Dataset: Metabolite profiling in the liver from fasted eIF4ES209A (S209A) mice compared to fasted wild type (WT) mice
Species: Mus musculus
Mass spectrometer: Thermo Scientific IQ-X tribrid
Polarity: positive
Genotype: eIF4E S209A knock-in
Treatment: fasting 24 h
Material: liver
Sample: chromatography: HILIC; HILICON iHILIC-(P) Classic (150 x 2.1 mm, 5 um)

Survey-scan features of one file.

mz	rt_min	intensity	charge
439.186	4.75	3.0e4	-
284.134	4.75	2.9e4	-
486.282	4.75	2.4e4	-
330.192	4.78	2.1e5	1
86.060	4.78	1.9e5	-
172.097	4.78	1.7e5	-
332.207	4.78	1.6e5	1
228.098	4.78	9.4e4	-
417.199	4.78	9.2e4	-
191.085	4.78	7.4e4	-
103.956	4.78	5.8e4	-
88.112	4.78	5.8e4	-
127.050	4.78	5.3e4	-
127.123	4.78	4.8e4	-
246.109	4.78	4.4e4	-
180.102	4.78	4.3e4	-
839.864	4.78	4.1e4	-
285.218	4.78	3.9e4	-
84.081	4.78	3.7e4	-
164.057	4.78	3.6e4	-
175.071	4.78	3.5e4	-
206.118	4.78	2.6e4	-
234.134	4.80	2.8e5	1
216.123	4.80	1.1e5	-
285.083	4.80	7.9e4	-
153.041	4.80	4.2e4	-
104.072	4.80	3.9e4	-
462.395	4.80	3.0e4	-
255.109	4.83	6.9e4	-
148.097	4.83	3.8e4	-
142.063	4.83	3.7e4	-
103.087	4.83	3.6e4	-
85.076	4.83	3.5e4	-
147.076	4.86	3.4e5	-
221.113	4.86	2.6e5	1
292.151	4.86	2.4e5	1
322.107	4.86	1.9e5	1
102.055	4.86	1.6e5	-
148.060	4.86	1.4e5	-
359.193	4.86	1.0e5	-
126.055	4.86	4.4e4	-
304.176	4.86	3.8e4	-
839.662	4.86	3.7e4	-
106.086	4.88	2.6e5	-
143.082	4.88	2.5e5	-
144.066	4.88	2.1e5	-
190.085	4.88	1.3e5	-
570.192	4.88	1.1e5	1
399.149	4.88	7.5e4	-
304.158	4.88	7.4e4	-
267.134	4.88	7.2e4	-
414.261	4.88	5.9e4	-
839.261	4.88	4.4e4	-
130.055	4.88	3.9e4	-
359.131	4.88	3.8e4	-
462.168	4.88	3.0e4	-
448.416	4.88	3.0e4	-
150.077	4.88	3.0e4	-
328.160	4.88	2.7e4	-
216.098	4.88	2.6e4	-
381.086	4.91	3.4e5	1
261.127	4.91	2.1e5	-
717.200	4.91	1.4e5	1
320.182	4.91	9.3e4	-
529.210	4.91	4.2e4	-
246.124	4.91	3.9e4	-
89.775	4.91	3.3e4	-
89.777	4.91	2.4e4	-
130.086	4.93	3.8e5	1
159.113	4.93	2.0e5	1
630.359	4.93	1.8e5	2
86.100	4.93	9.4e4	-
739.182	4.93	8.0e4	1
397.060	4.93	7.2e4	-
127.073	4.93	5.2e4	-
359.078	4.93	4.3e4	-
206.102	4.93	4.2e4	-
636.360	4.93	2.5e4	-
256.097	4.96	2.6e5	1
133.099	4.96	1.4e5	-
514.313	4.96	1.1e5	1
490.199	4.96	1.0e5	-
592.174	4.96	1.0e5	1
200.122	4.96	7.6e4	-
173.067	4.96	6.9e4	-
174.113	4.96	6.8e4	-
370.234	4.96	4.6e4	-
357.089	4.96	2.8e4	-
225.091	4.96	2.7e4	-
131.704	4.96	2.5e4	-
262.111	4.99	2.9e5	1
132.097	4.99	2.5e5	-
132.096	4.99	2.3e5	-
626.387	4.99	2.2e5	1
278.160	4.99	1.6e5	-
86.098	4.99	1.5e5	-
259.104	4.99	1.3e5	-
312.111	4.99	1.3e5	-
116.071	4.99	1.3e5	-
179.005	4.99	8.0e4	-
255.091	4.99	4.2e4	-
132.502	4.99	3.0e4	-
771.474	4.99	2.9e4	-
280.139	5.01	3.8e5	-
187.037	5.01	1.9e5	-
209.092	5.01	1.0e5	-
829.950	5.01	7.4e4	2
236.163	5.06	1.9e5	-
118.424	5.06	1.6e5	-
176.139	5.06	1.5e5	-
179.064	5.06	4.5e4	-
257.147	5.09	3.8e5	-
364.246	5.09	3.0e5	-
117.750	5.09	1.6e5	-
235.179	5.11	3.0e5	-
118.099	5.11	1.7e5	-
118.073	5.11	1.4e5	-
204.892	5.11	8.1e4	-
117.747	5.11	5.4e4	-
205.121	5.14	3.7e5	-
85.028	5.14	3.5e5	-
200.176	5.14	3.1e5	-
145.050	5.14	2.6e5	-
303.192	5.14	1.4e5	-
203.358	5.14	6.6e4	-
138.043	5.17	2.3e5	-
559.151	5.17	1.1e5	-
118.100	5.17	9.2e4	-
480.176	5.17	5.6e4	-
76.461	5.17	5.2e4	-
710.137	5.19	1.5e5	-
408.181	5.19	6.8e4	-
158.064	5.19	5.9e4	-
291.070	5.22	3.6e5	-
186.112	5.22	2.7e5	-
132.106	5.22	2.4e5	-
72.081	5.22	1.7e5	-
496.340	5.22	1.5e5	1
86.099	5.22	1.5e5	-
410.105	5.22	1.5e5	-
86.098	5.22	1.3e5	-
514.312	5.22	1.2e5	-
75.026	5.22	8.9e4	-
782.569	5.22	7.6e4	-
183.076	5.22	6.0e4	-
262.129	5.22	4.9e4	-
520.339	5.22	4.2e4	-
756.553	5.22	3.5e4	-
330.191	5.24	2.7e5	-
307.044	5.24	2.6e5	-
202.119	5.24	2.4e5	-
159.076	5.24	2.0e5	-
240.096	5.24	1.7e5	-
157.097	5.24	1.7e5	-
758.569	5.24	1.5e5	1
115.087	5.24	1.1e5	-
806.569	5.24	1.0e5	1
133.099	5.24	9.3e4	-
114.055	5.24	6.0e4	-
513.230	5.24	5.8e4	-
502.158	5.24	5.5e4	-
272.197	5.24	4.9e4	-
131.089	5.24	4.7e4	-
113.071	5.24	4.5e4	-
70.065	5.24	4.2e4	-
87.093	5.24	3.8e4	-
139.087	5.24	3.5e4	-
784.582	5.24	3.2e4	-
361.073	5.24	2.7e4	-
360.202	5.27	1.9e5	-
362.218	5.27	1.5e5	1
420.144	5.27	1.1e5	-
331.150	5.27	8.8e4	-
256.070	5.27	5.6e4	-
120.081	5.27	4.1e4	-
631.123	5.29	1.5e5	-
150.051	5.29	1.1e5	-
202.108	5.29	1.0e5	-
114.091	5.29	7.4e4	-
184.072	5.29	6.7e4	-
158.118	5.29	6.4e4	-
393.170	5.29	6.1e4	-
381.086	5.29	4.3e4	-
148.043	5.32	2.8e5	-
119.016	5.32	2.1e5	-
300.127	5.32	2.0e5	1
102.055	5.32	1.7e5	-
84.081	5.32	1.3e5	-
102.037	5.32	1.0e5	-
166.053	5.32	9.7e4	-
511.214	5.32	6.4e4	-
175.023	5.32	5.6e4	-
136.043	5.32	4.9e4	-
367.151	5.32	3.9e4	-
341.174	5.32	3.7e4	-
87.026	5.32	3.0e4	-
194.048	5.32	3.0e4	-
532.269	5.32	2.5e4	-
199.064	5.32	2.4e4	-
310.140	5.35	1.2e5	-
401.251	5.35	1.0e5	1
118.082	5.35	9.1e4	-
445.165	5.35	9.0e4	1
430.303	5.35	6.3e4	-
100.051	5.35	5.6e4	-
123.079	5.35	4.1e4	-
151.055	5.35	2.7e4	-
147.076	5.37	2.4e5	-
194.118	5.37	7.6e4	-
251.139	5.37	6.0e4	-
406.209	5.37	5.5e4	-
228.085	5.37	4.6e4	-
146.027	5.37	4.3e4	-
141.066	5.37	3.6e4	-
905.000	5.37	2.9e4	2
174.076	5.37	2.9e4	-
461.140	5.37	2.7e4	-
112.087	5.40	2.1e5	-
255.091	5.40	1.3e5	-
169.097	5.40	7.5e4	-
392.149	5.40	7.0e4	-
224.151	5.40	6.7e4	-
288.228	5.40	4.0e4	-
155.118	5.40	4.0e4	-
502.299	5.40	3.9e4	-
123.964	5.40	3.8e4	-
216.067	5.40	3.6e4	-
196.080	5.40	3.6e4	-
656.252	5.40	3.2e4	-
112.076	5.40	3.1e4	-
332.186	5.40	2.5e4	-
190.107	5.42	3.8e5	1
257.125	5.42	1.9e5	1
248.165	5.42	1.8e5	-
248.161	5.42	1.6e5	-
213.123	5.42	1.3e5	1
130.061	5.42	1.2e5	-
121.966	5.42	8.9e4	-
175.108	5.42	7.8e4	-
307.034	5.42	5.7e4	-
324.061	5.42	5.6e4	-
373.245	5.42	5.3e4	-
144.618	5.42	4.4e4	-
301.151	5.42	4.3e4	-
407.229	5.42	4.3e4	-
103.956	5.42	4.2e4	-
227.184	5.42	4.0e4	-
186.129	5.42	3.7e4	-
192.087	5.42	3.6e4	-
341.149	5.42	3.1e4	-
98.060	5.42	3.1e4	-
382.201	5.42	2.9e4	-
405.200	5.42	2.8e4	-
142.097	5.42	2.4e4	-
175.071	5.45	2.2e5	-
158.045	5.45	1.5e5	-
99.055	5.45	1.0e5	-
197.053	5.45	8.1e4	-
233.915	5.45	7.8e4	-
235.913	5.45	7.4e4	-
326.127	5.45	5.7e4	-
260.053	5.45	4.8e4	-
231.124	5.45	4.6e4	-
182.048	5.45	3.6e4	-
74.060	5.45	3.5e4	-
598.392	5.45	3.3e4	-
406.182	5.45	2.7e4	-
105.954	5.45	2.6e4	-
486.281	5.45	2.6e4	-
177.069	5.45	2.5e4	-
309.217	5.45	2.4e4	-
227.114	5.48	3.7e5	1
304.103	5.48	2.6e5	1
244.079	5.48	1.4e5	-
348.202	5.48	1.3e5	1
110.071	5.48	5.6e4	-
270.145	5.48	4.3e4	-
199.069	5.48	4.3e4	-
151.087	5.48	2.5e4	-
176.128	5.50	3.4e5	1
609.271	5.50	1.6e5	1
346.186	5.50	1.1e5	1
332.207	5.50	1.1e5	-
145.097	5.50	8.5e4	-
186.113	5.50	7.3e4	-
324.149	5.50	5.9e4	-
329.219	5.50	5.4e4	-
290.142	5.50	4.2e4	-
455.167	5.50	4.2e4	-
362.207	5.50	3.6e4	-
131.082	5.50	2.5e4	-
159.092	5.53	3.0e5	-
126.066	5.53	8.6e4	-
221.092	5.53	5.8e4	-
174.112	5.53	4.8e4	-
158.084	5.53	4.7e4	-
219.077	5.53	4.4e4	-
146.060	5.53	3.8e4	-
206.094	5.53	3.5e4	-
535.090	5.53	3.2e4	-
246.095	5.53	2.9e4	-
132.081	5.53	2.7e4	-
130.065	5.53	2.7e4	-
138.062	5.55	3.7e5	-
224.113	5.55	2.4e5	1
118.091	5.55	1.5e5	-
138.064	5.55	1.3e5	-
258.109	5.55	1.1e5	1
519.116	5.55	9.2e4	-
157.076	5.55	5.7e4	-
350.102	5.55	5.1e4	-
246.134	5.55	4.8e4	-
248.113	5.55	4.3e4	-
416.186	5.55	3.9e4	-
384.180	5.55	3.3e4	-
232.154	5.55	2.9e4	-
701.223	5.55	2.7e4	-
148.060	5.55	2.6e4	-
334.186	5.55	2.4e4	-
497.134	5.58	3.0e5	1
139.052	5.58	1.4e5	-
264.144	5.58	1.4e5	-
162.112	5.58	1.2e5	-
93.057	5.58	8.0e4	-
94.065	5.58	7.8e4	-
308.161	5.58	5.2e4	-
255.134	5.58	5.0e4	-
330.191	5.58	3.6e4	-
321.111	5.58	3.2e4	-
730.204	5.58	3.1e4	-
124.059	5.58	2.7e4	-
98.071	5.61	2.7e5	-
143.081	5.61	2.3e5	-
138.049	5.61	2.2e5	-
640.403	5.61	1.4e5	1
248.095	5.61	1.3e5	-
487.178	5.61	1.2e5	-
615.317	5.61	1.1e5	1
113.034	5.61	7.7e4	-
230.150	5.61	4.9e4	-
706.163	5.61	4.0e4	-
266.075	5.61	3.9e4	-
210.043	5.61	3.3e4	-
287.095	5.61	3.2e4	-
455.181	5.63	2.5e5	1
138.050	5.63	1.6e5	-
295.129	5.63	1.1e5	-
362.218	5.63	1.1e5	1
613.302	5.63	7.6e4	1
288.254	5.63	3.3e4	-
364.118	5.66	1.7e5	1
223.108	5.66	9.6e4	-
358.186	5.66	6.6e4	-
200.103	5.66	6.3e4	-
257.113	5.66	5.1e4	-
127.073	5.66	4.5e4	-
275.124	5.66	3.7e4	-
391.129	5.66	2.7e4	-
256.070	5.68	2.8e5	1
205.118	5.68	2.8e5	1
147.076	5.68	2.1e5	-
429.202	5.68	2.0e5	1
201.087	5.68	1.8e5	1
207.098	5.68	9.5e4	-
414.191	5.68	8.3e4	-
292.122	5.68	6.2e4	-
457.202	5.68	5.6e4	-
451.184	5.68	4.5e4	-
435.220	5.68	4.0e4	-
219.111	5.68	3.4e4	-
431.250	5.68	3.0e4	-
197.092	5.68	2.9e4	-
184.061	5.68	2.6e4	-
104.075	5.71	2.2e5	-
104.067	5.71	1.9e5	-
105.068	5.71	9.7e4	-
351.160	5.71	7.2e4	-
176.084	5.71	5.2e4	-
141.066	5.71	4.8e4	-
236.150	5.71	3.9e4	-
185.165	5.71	2.6e4	-
290.087	5.71	2.5e4	-
104.073	5.74	3.7e5	-
104.075	5.74	2.1e5	-
212.086	5.74	2.0e5	-
189.114	5.74	1.1e5	-
168.066	5.74	9.1e4	-
246.091	5.74	8.4e4	-
212.080	5.74	8.3e4	-
171.102	5.74	7.3e4	-
238.074	5.74	6.1e4	-
245.077	5.74	5.5e4	-
275.160	5.74	5.3e4	-
323.145	5.74	3.9e4	-
212.117	5.74	2.7e4	-
226.108	5.74	2.6e4	-
559.158	5.74	2.6e4	-
125.096	5.74	2.5e4	-
302.160	5.76	3.3e5	1
324.061	5.76	2.4e5	1
